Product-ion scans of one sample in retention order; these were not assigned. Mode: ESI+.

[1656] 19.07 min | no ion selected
strong (>30%): 613.0000 659.5005 692.7017 693.6174 745.6680 749.9178 751.4558 804.9173 818.6023 819.6895 831.7527 836.6673
medium (5-30%): 608.2522 624.4167 631.8333 632.6667 647.4167 651.5000 736.9167 750.6671 757.6667 767.9180 774.9167 778.6672 796.5833 805.7322 806.7044 816.8198 818.0000 820.5833 821.6406 833.6667 834.8333 836.0053
weak (<5%): 789.9167

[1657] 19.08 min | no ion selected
strong (>30%): 613.2554 692.8015 796.1677 806.7863 816.8008 817.8683 818.6596 820.9166
medium (5-30%): 693.4917 711.7500 719.5867 734.4167 775.5833 788.4272 799.8339 802.5833 805.7507 809.0000 815.6616 822.6667 833.7555 834.5761 836.6667
weak (<5%): 694.9167 809.9167 831.9167 835.6004

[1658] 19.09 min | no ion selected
strong (>30%): 692.6205 693.7167 694.6618 793.5444 804.9232 806.4454 817.0714 818.8379 819.9938 824.0833 834.7515
medium (5-30%): 723.1667 736.5000 762.7968 779.5003 787.8333 792.6002 795.5000 807.0037 807.6667 814.6667 817.8968 832.3333 835.8906 862.5833 866.7500
weak (<5%): 749.5833

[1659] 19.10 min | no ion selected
strong (>30%): 674.1681 691.4724 692.4818 693.4872 719.0845 750.4848 806.6610 807.7509 820.0879 832.7327 834.9523
medium (5-30%): 639.0156 650.4169 679.2515 682.3336 712.5005 733.9167 746.5833 747.4167 779.9167 790.9167 795.7590 802.8333 804.6667 814.4335 815.8453 816.8690 817.8928 820.7500 831.8333 835.9167 836.7500 841.8333 844.9217
weak (<5%): 723.7500

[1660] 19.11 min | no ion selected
strong (>30%): 692.5372 701.4178 733.8643 751.5622 784.0013 787.5851 790.7673 816.4987 817.8241 819.7897 822.5100 834.0657
medium (5-30%): 637.3369 679.0000 685.0839 693.5553 694.5000 735.4167 741.3343 744.3333 752.4216 791.8181 802.4745 804.0833 806.7500 814.9994 817.0833 818.9993 820.7539 831.9183 834.5880 835.8198 837.6667 850.5000 860.6698 875.0015

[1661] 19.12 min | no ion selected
strong (>30%): 692.5117 705.3862 805.8043 816.6960 817.7926 819.6727
medium (5-30%): 638.8388 644.3385 691.8348 693.6249 706.4167 711.5837 773.9167 779.8377 805.1133 807.9205 818.8000 829.9167 830.7200 832.8989 833.7520 834.7881 835.6667
weak (<5%): 653.6667 747.4167 791.7500 806.6776

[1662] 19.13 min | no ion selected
strong (>30%): 609.2530 688.2843 691.6931 692.6825 693.7784 694.3575 734.9274 735.5840 745.3088 802.6667 806.6810 816.7193 817.5665 818.1063 818.7513 819.4932 820.8899
medium (5-30%): 630.3333 647.5000 654.6667 663.8333 684.5833 689.5000 749.4167 755.4219 764.6667 779.7500 805.7500 807.7500 809.5877 829.9167 831.7119 832.5677 833.0833 836.0841 837.0833

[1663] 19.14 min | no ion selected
strong (>30%): 692.5084 795.3495 806.9882 808.0000 816.7509
medium (5-30%): 665.2500 671.4167 684.6667 691.5833 746.4222 753.5000 775.6667 778.5833 781.2500 790.8333 791.6466 803.7785 805.8292 814.6984 815.7114 817.5226 818.6959 820.7048 833.4689 837.0000

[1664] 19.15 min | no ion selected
strong (>30%): 647.5008 692.5820 816.5458
medium (5-30%): 601.3333 621.6691 632.9167 666.4206 679.4202 693.7346 713.2500 723.5863 724.4167 734.7509 750.4683 773.4196 794.0050 795.7232 804.8333 806.5839 807.6885 808.8333 817.8561 819.4037 831.6667 832.5483 835.7181 863.6667
weak (<5%): 768.2500

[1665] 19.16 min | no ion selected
strong (>30%): 692.7013 693.6360 804.7008 806.6707 816.8997 818.6675 819.9943 834.9930 838.0000 841.0833
medium (5-30%): 633.4167 657.3345 679.5000 691.7500 793.6667 802.5848 803.8094 807.7500 817.7699 820.6476 823.0833 832.9110 833.6682 835.7251 846.7500 859.9183 862.3732

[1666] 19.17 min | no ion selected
strong (>30%): 639.0861 640.4185 692.4722 718.3333 749.6090 781.6669 788.5178 806.7854 808.8589 809.9174 816.7805 817.8358 818.7392 822.0000 831.5346 832.9591 845.3356
medium (5-30%): 620.5833 627.5016 643.0833 693.5833 703.6667 723.4167 734.9167 750.5833 751.8333 763.5861 765.5833 787.9252 791.9167 796.0833 798.4167 803.0833 815.7532 819.9017 834.8539

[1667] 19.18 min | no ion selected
strong (>30%): 692.6797
medium (5-30%): 688.5010 693.3912 715.5000 735.0000 739.4167 749.7500 774.7338 797.5000 804.6480 806.6912 807.7943 816.5312 817.8231 818.8994 820.9167 842.5858 847.9197
weak (<5%): 697.6671 698.8333 759.6667 795.6667 820.0000 831.9167 834.6378

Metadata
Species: Mus musculus
Acquired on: TSQ Altis
Preparation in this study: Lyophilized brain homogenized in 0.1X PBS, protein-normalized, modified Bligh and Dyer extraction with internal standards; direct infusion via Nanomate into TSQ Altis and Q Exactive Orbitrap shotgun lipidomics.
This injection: treatment: control diet (OpenStandard Diet); material: cerebrum (brain); chromatography: None (Direct infusion); sample source: Cerebrum
Dataset: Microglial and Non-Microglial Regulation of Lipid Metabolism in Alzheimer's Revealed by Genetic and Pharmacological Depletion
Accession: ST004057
